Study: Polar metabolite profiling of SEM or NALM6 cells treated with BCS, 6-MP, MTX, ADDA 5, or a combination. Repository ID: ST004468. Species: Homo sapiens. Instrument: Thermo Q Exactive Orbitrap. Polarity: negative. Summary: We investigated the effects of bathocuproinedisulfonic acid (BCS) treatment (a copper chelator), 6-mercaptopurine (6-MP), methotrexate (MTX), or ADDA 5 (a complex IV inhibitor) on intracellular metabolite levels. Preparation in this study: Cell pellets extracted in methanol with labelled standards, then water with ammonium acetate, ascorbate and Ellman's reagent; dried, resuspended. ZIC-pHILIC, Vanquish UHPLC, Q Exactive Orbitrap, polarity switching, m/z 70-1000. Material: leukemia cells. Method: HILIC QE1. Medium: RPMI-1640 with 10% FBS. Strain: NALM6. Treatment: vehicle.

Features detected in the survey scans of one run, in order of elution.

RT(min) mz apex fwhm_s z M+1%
5.15 261.967 2.3e6 6 1 8
5.15 154.058 2.3e6 10 - -
5.15 112.954 2.1e6 6 - -
5.15 229.977 2.0e6 3 - -
5.15 217.020 1.9e6 6 - -
5.15 99.009 1.9e6 16 - -
5.15 152.035 1.9e6 10 - -
5.15 167.994 1.9e6 8 - -
5.15 170.010 1.8e6 14 - -
5.15 379.979 1.6e6 10 - -
5.15 316.040 1.5e6 3 - -
5.15 277.962 1.5e6 4 - -
5.15 294.994 1.2e6 3 - -
5.15 201.982 1.2e6 5 - -
5.15 394.916 1.1e6 4 - -
5.15 373.022 1.1e6 3 - -
5.15 233.972 1.1e6 4 - -
5.15 289.038 1.1e6 4 - -
5.15 321.986 1.0e6 4 - -
5.15 83.025 1.0e6 50 - -
5.15 378.971 9.9e5 14 - -
5.15 203.083 9.8e5 6 - -
5.15 449.075 9.8e5 4 - -
5.15 144.997 9.7e5 6 - -
5.15 305.052 9.7e5 4 - -
5.15 390.038 9.1e5 5 - -
5.15 395.023 8.5e5 4 - -
5.15 726.994 7.9e5 5 - -
5.15 166.015 7.8e5 40 - -
5.15 161.036 7.7e5 13 - -
5.15 214.120 7.1e5 6 - -
5.15 154.997 7.1e5 6 - -
5.15 383.047 7.0e5 4 - -
5.15 306.971 5.5e5 10 - -
5.15 231.051 5.5e5 10 - -
5.15 125.025 5.2e5 8 - -
5.15 371.874 5.0e5 4 - -
5.15 139.005 5.0e5 6 - -
5.15 394.750 4.7e5 5 - -
5.15 230.067 4.6e5 8 - -
5.15 177.031 4.5e5 8 - -
5.26 350.976 6.9e6 6 - -
5.26 128.035 5.3e6 27 - -
5.26 308.982 4.5e6 8 - -
5.26 272.003 4.5e6 9 - -
5.26 276.988 3.6e6 8 - -
5.26 136.041 3.3e6 10 1 7
5.26 260.993 2.9e6 8 - -
5.26 273.977 2.7e6 7 - -
5.26 275.980 2.6e6 8 - -
5.26 303.975 2.1e6 7 - -
5.26 214.072 2.0e6 10 - -
5.26 249.062 1.7e6 6 - -
5.26 205.987 1.7e6 8 - -
5.26 139.989 1.3e6 8 - -
5.26 217.021 1.0e6 6 - -
5.26 137.036 9.8e5 24 - -
5.26 200.018 9.7e5 6 - -
5.26 199.010 9.5e5 6 - -
5.26 140.982 8.2e5 6 - -
5.26 107.991 8.2e5 8 - -
5.26 167.994 7.4e5 6 - -
5.26 217.987 6.9e5 8 - -
5.26 98.743 6.6e5 6 - -
5.26 201.088 6.6e5 6 - -
5.26 169.008 6.2e5 46 - -
5.26 213.992 6.2e5 6 - -
5.26 214.120 5.8e5 6 - -
5.26 216.979 5.6e5 6 - -
5.26 192.030 5.5e5 6 - -
5.26 163.077 5.2e5 6 - -
5.26 182.995 5.1e5 6 - -
5.26 124.994 5.1e5 6 - -
5.26 111.994 5.0e5 6 - -
5.26 151.051 4.7e5 11 - -
5.26 813.923 4.7e5 6 - -
5.26 192.023 4.6e5 6 - -
5.26 171.988 4.6e5 8 - -
5.26 108.046 4.5e5 8 - -
5.29 245.972 3.3e6 5 - -
5.31 229.016 1.7e6 9 - -
5.31 112.954 1.3e6 6 - -
5.31 144.997 1.2e6 6 - -
5.31 257.971 5.5e5 10 - -
5.31 214.010 5.1e5 6 - -
5.37 85.004 1.1e6 50 - -
5.39 229.987 4.2e6 3 - -
5.45 367.007 9.5e5 11 - -
5.45 198.015 5.0e5 24 - -
5.45 260.987 4.6e5 6 - -
5.47 308.982 6.1e6 3 - -
5.47 276.988 5.1e6 3 - -
5.47 350.976 4.3e6 10 - -
5.47 99.009 4.2e6 5 - -
5.47 260.993 3.8e6 3 - -
5.47 394.987 2.5e6 4 - -
5.47 144.997 2.1e6 11 - -
5.47 112.954 2.0e6 11 - -
5.47 373.023 2.0e6 3 - -
5.47 261.967 1.9e6 4 - -
5.47 316.040 1.8e6 3 - -
5.47 379.979 1.7e6 3 - -
5.47 365.994 1.3e6 3 - -
5.47 641.945 1.3e6 5 1 24
5.47 410.961 1.3e6 3 1 18
5.47 229.977 1.2e6 3 - -
5.47 395.000 1.2e6 3 - -
5.47 261.010 1.1e6 3 - -
5.47 277.962 1.0e6 6 - -
5.47 246.024 1.0e6 3 - -
5.47 593.979 9.8e5 3 - -
5.47 363.038 9.0e5 4 - -
5.47 201.982 8.4e5 6 - -
5.47 198.005 8.3e5 21 - -
5.47 183.013 8.2e5 21 - -
5.47 141.020 7.6e5 19 - -
5.47 474.960 7.5e5 5 - -
5.47 192.030 7.3e5 26 - -
5.47 140.035 6.6e5 29 - -
5.47 170.995 6.4e5 8 - -
5.47 302.985 6.3e5 4 - -
5.47 247.046 6.2e5 5 - -
5.47 214.010 6.0e5 24 - -
5.47 427.940 6.0e5 4 - -
5.47 377.055 5.8e5 3 - -
5.47 294.994 5.7e5 3 - -
5.47 366.987 5.6e5 3 - -
5.47 278.983 5.6e5 6 - -
5.47 365.975 5.4e5 5 - -
5.47 178.992 5.0e5 6 - -
5.47 813.924 4.9e5 16 - -
5.47 163.077 4.8e5 27 - -
5.47 199.010 4.7e5 11 - -
5.47 378.988 4.7e5 5 - -
5.47 197.003 4.6e5 35 - -
5.47 284.975 4.5e5 5 - -
5.50 229.016 1.7e6 16 - -
5.50 111.020 5.5e5 30 - -
5.53 98.025 6.4e5 53 - -
5.55 128.035 6.3e6 13 - -
5.55 586.993 6.0e6 3 - -
5.55 276.988 5.9e6 3 - -
5.55 390.037 5.5e6 3 - -
5.55 426.938 4.5e6 3 1 14
5.55 245.972 4.4e6 3 - -
5.55 106.996 3.0e6 18 - -
5.55 350.009 2.8e6 3 - -
5.55 350.993 2.7e6 3 1 14
5.55 373.023 2.6e6 3 1 22
5.55 289.038 2.4e6 3 1 11
5.55 316.040 2.3e6 3 1 15
5.55 246.023 1.8e6 3 - -
5.55 336.021 1.7e6 3 - -
5.55 255.233 1.7e6 14 1 19
5.55 363.038 1.5e6 3 - -
5.55 379.979 1.5e6 3 - -
5.55 305.052 1.3e6 3 - -
5.55 625.949 1.3e6 3 - -
5.55 306.020 1.2e6 3 - -
5.55 319.004 1.2e6 8 - -
5.55 229.977 1.1e6 3 - -
5.55 167.994 1.1e6 18 - -
5.55 390.050 1.1e6 3 - -
5.55 410.961 1.0e6 3 - -
5.55 277.018 8.4e5 3 - -
5.55 302.986 8.3e5 4 - -
5.55 337.013 7.7e5 3 - -
5.55 584.977 7.7e5 4 - -
5.55 98.743 7.7e5 18 - -
5.55 398.968 6.9e5 4 - -
5.55 242.176 6.8e5 3 - -
5.55 608.975 6.6e5 3 1 39
5.55 383.968 6.3e5 4 - -
5.55 142.015 6.2e5 10 - -
5.55 154.963 5.8e5 5 - -
5.55 157.062 5.7e5 8 - -
5.55 372.026 5.5e5 4 - -
5.55 288.041 5.4e5 4 - -
5.55 543.021 5.3e5 4 - -
5.55 277.944 4.9e5 3 - -
5.58 235.035 5.0e5 8 - -
5.61 261.967 4.0e6 5 - -
5.61 625.950 2.5e6 3 1 29
5.61 277.962 2.3e6 8 - -
5.61 216.015 1.4e6 26 - -
5.61 410.961 1.2e6 3 - -
5.61 322.981 8.4e5 7 - -
5.61 277.944 8.0e5 4 - -
5.61 398.969 7.3e5 3 - -
5.61 780.949 7.3e5 22 - -
5.61 273.006 6.3e5 5 - -
5.61 426.955 5.9e5 3 - -
5.61 233.972 5.0e5 8 - -
5.61 277.991 4.9e5 6 - -
5.61 381.032 4.6e5 6 - -
5.63 109.041 8.9e5 29 - -
5.63 746.967 5.5e5 13 - -
5.66 383.048 4.4e6 6 1 20
5.66 101.025 3.5e6 22 - -
5.66 226.997 3.3e6 10 - -
5.66 83.014 3.2e6 21 - -
5.66 102.020 3.1e6 18 - -
5.66 124.988 2.0e6 21 - -
5.66 71.014 1.8e6 21 - -
5.66 115.004 1.8e6 22 - -
5.66 207.051 1.7e6 30 - -
5.66 365.037 1.7e6 6 - -
5.66 208.986 1.2e6 19 - -
5.66 228.994 1.2e6 9 - -
5.66 117.019 1.0e6 22 - -
5.66 384.976 9.4e5 3 - -
5.66 587.996 9.0e5 6 - -
5.66 100.012 8.2e5 19 - -
5.66 321.047 6.6e5 14 - -
5.66 283.265 6.6e5 22 - -
5.66 219.015 6.5e5 19 - -
5.66 156.002 6.0e5 11 - -
5.73 330.047 6.3e6 5 - -
5.73 409.044 3.2e6 14 1 15
5.73 364.053 2.3e6 4 1 17
5.73 277.944 1.7e6 5 - -
5.73 599.021 1.5e6 3 - -
5.73 320.063 1.4e6 3 - -
5.73 346.042 1.1e6 5 - -
5.73 390.050 8.2e5 4 - -
5.73 425.004 7.8e5 3 - -
5.73 302.052 7.2e5 3 - -
5.73 641.945 6.2e5 6 - -
5.73 274.057 5.5e5 4 - -
5.73 407.028 5.2e5 11 - -
5.73 408.060 4.9e5 3 - -
5.74 75.009 1.1e6 30 - -
5.76 401.058 1.2e6 12 - -
5.77 726.995 7.0e6 10 - -
5.77 154.015 5.1e6 21 - -
5.77 154.999 4.4e6 21 - -
5.77 138.986 4.2e6 6 - -
5.77 172.025 2.5e6 19 - -
5.77 177.041 2.4e6 30 - -
5.77 127.004 2.1e6 22 - -
5.77 142.015 1.5e6 14 - -
5.77 110.025 1.3e6 21 - -
5.77 348.030 1.2e6 14 1 24
5.77 88.004 9.8e5 54 - -
5.77 126.020 9.7e5 24 - -
5.77 553.006 9.4e5 14 - -
5.77 122.991 6.9e5 8 - -
5.77 394.931 6.1e5 6 - -
5.77 112.004 5.7e5 19 - -
5.77 573.032 5.2e5 9 - -
5.77 175.013 5.1e5 19 - -
5.79 165.041 3.8e6 19 - -
5.79 191.039 6.3e5 6 - -
5.79 275.041 5.9e5 14 - -
5.82 87.009 3.7e6 21 - -
5.85 335.017 5.2e6 4 - -
5.85 390.038 4.5e6 4 - -
5.85 245.972 4.2e6 4 1 8
5.85 276.988 4.2e6 4 - -
5.85 426.938 4.2e6 4 1 11
5.85 409.044 4.1e6 4 1 16
5.85 382.966 3.4e6 4 1 17
5.85 316.040 3.2e6 4 1 18
5.85 373.022 2.1e6 4 - -
5.85 245.016 2.0e6 4 - -
5.85 246.024 1.9e6 4 1 15
5.85 261.011 1.7e6 4 1 3
5.85 229.987 1.7e6 4 - -
5.85 116.072 1.3e6 8 - -
5.85 330.047 1.3e6 5 - -
5.85 245.031 1.2e6 8 - -
5.85 255.233 1.1e6 4 - -
5.85 416.947 1.0e6 4 - -
5.85 553.005 1.0e6 4 1 27
5.85 379.979 9.2e5 4 - -
5.85 408.047 9.2e5 4 - -
5.85 306.020 7.0e5 4 - -
5.85 398.957 6.8e5 4 - -
5.85 293.176 6.5e5 4 - -
5.85 254.016 6.3e5 5 - -
5.85 372.026 6.3e5 4 - -
5.85 458.903 5.8e5 4 1 6
5.85 584.977 5.8e5 11 - -
5.85 259.046 5.6e5 4 - -
5.85 277.944 5.5e5 4 - -
5.85 275.980 5.1e5 4 - -
5.85 283.265 5.1e5 4 - -
5.85 422.005 4.8e5 4 - -
5.85 362.043 4.5e5 5 - -
5.96 216.015 6.5e5 11 - -
5.98 228.013 6.3e6 4 - -
5.98 272.003 2.0e6 8 - -
5.98 229.987 8.5e5 4 - -
5.98 276.073 5.6e5 5 1 5
5.98 283.265 5.3e5 3 1 22
6.04 114.056 5.4e6 6 - -
6.06 226.997 4.3e6 3 1 8
6.06 758.967 3.9e6 16 1 34
6.06 228.013 3.8e6 11 - -
6.06 122.086 3.8e6 11 - -
6.06 382.966 3.7e6 3 - -
6.06 85.030 3.6e6 10 - -
6.06 259.985 3.3e6 4 - -
6.06 335.017 3.3e6 4 1 16
6.06 383.048 3.1e6 3 - -
6.06 155.993 3.1e6 5 - -
6.06 181.992 2.9e6 5 - -
6.06 276.988 2.8e6 3 1 11
6.06 212.057 2.8e6 10 1 10
6.06 116.072 2.7e6 11 - -
6.06 217.021 2.7e6 5 1 9
6.06 426.938 2.6e6 3 - -
6.06 110.991 2.6e6 10 - -
6.06 726.995 2.4e6 11 1 34
6.06 245.031 2.4e6 3 1 10
6.06 106.996 2.4e6 5 - -
6.06 152.989 2.4e6 11 1 16
6.06 316.040 2.2e6 3 - -
6.06 260.993 2.1e6 3 - -
6.06 790.939 2.1e6 11 1 29
6.06 167.994 2.0e6 5 - -
6.06 138.002 1.9e6 10 - -
6.06 373.023 1.8e6 3 1 12
6.06 274.057 1.8e6 3 1 12
6.06 165.041 1.7e6 11 - -
6.06 110.958 1.7e6 5 - -
6.06 141.017 1.5e6 11 - -
6.06 102.020 1.5e6 8 - -
6.06 246.024 1.5e6 3 1 15
6.06 409.044 1.3e6 4 - -
6.06 126.986 1.3e6 10 - -
6.06 187.022 1.2e6 5 - -
6.06 261.010 1.2e6 3 1 17
6.06 305.052 1.1e6 3 1 11
6.06 338.045 9.6e5 3 1 25
6.06 83.025 9.6e5 63 - -
6.06 319.031 9.1e5 3 1 13
6.06 458.903 8.8e5 3 1 17
6.06 209.031 8.5e5 10 - -
6.06 365.036 8.1e5 3 - -
6.06 124.988 7.8e5 10 - -
6.06 208.986 7.7e5 10 - -
6.06 276.073 7.2e5 4 - -
6.06 201.026 6.6e5 11 - -
6.06 254.016 6.3e5 3 - -
6.06 295.885 6.1e5 3 - -
6.06 372.026 6.0e5 3 - -
6.06 189.004 5.9e5 5 - -
6.06 289.038 5.7e5 3 - -
6.06 293.176 5.4e5 3 - -
6.06 297.883 5.3e5 3 - -
6.06 192.030 5.2e5 11 - -
6.06 345.028 5.2e5 3 - -
6.06 122.991 5.1e5 11 - -
6.06 248.974 4.9e5 4 - -
6.06 217.003 4.8e5 11 - -
6.14 337.042 5.7e6 7 1 13
6.14 120.070 2.3e6 13 - -
6.14 178.072 5.6e5 15 - -
6.14 812.921 4.7e5 10 - -
6.14 137.105 4.7e5 19 - -
6.20 163.025 5.7e6 21 - -
6.20 355.053 5.5e6 8 1 13
6.20 363.038 1.7e6 8 1 13
6.20 335.044 6.9e5 6 - -
6.22 75.009 4.2e6 8 - -
6.25 117.019 3.1e6 16 - -
6.25 71.014 2.4e6 31 - -
6.25 142.015 1.6e6 16 - -
6.27 287.041 1.2e6 6 1 14
6.27 333.047 7.9e5 5 - -
6.28 293.052 6.1e6 6 - -
6.28 99.009 5.4e6 6 - -
6.28 153.067 5.2e6 13 - -
6.28 146.046 5.2e6 13 - -
6.28 335.063 4.5e6 4 1 13
6.28 119.035 4.0e6 14 - -
6.28 382.966 3.5e6 6 1 12
6.28 321.001 3.4e6 4 - -
6.28 151.051 3.2e6 14 - -
6.28 161.009 3.2e6 18 - -
6.28 207.051 2.9e6 16 - -
6.28 172.025 2.6e6 30 - -
6.28 304.068 2.6e6 4 1 11
6.28 247.046 2.3e6 4 1 12
6.28 452.042 2.2e6 6 1 24
6.28 377.054 2.2e6 5 - -
6.28 274.058 2.0e6 13 1 12
6.28 378.988 1.9e6 5 1 16
6.28 139.999 1.9e6 14 - -
6.28 291.036 1.8e6 10 - -
6.28 200.020 1.6e6 6 - -
6.28 505.003 1.4e6 5 - -
6.28 247.027 1.4e6 6 - -
6.28 189.041 1.4e6 18 - -
6.28 133.014 1.4e6 14 - -
6.28 350.993 1.3e6 5 1 11
6.28 265.057 1.3e6 11 - -
6.28 432.062 1.2e6 6 1 21
6.28 76.012 1.1e6 14 - -
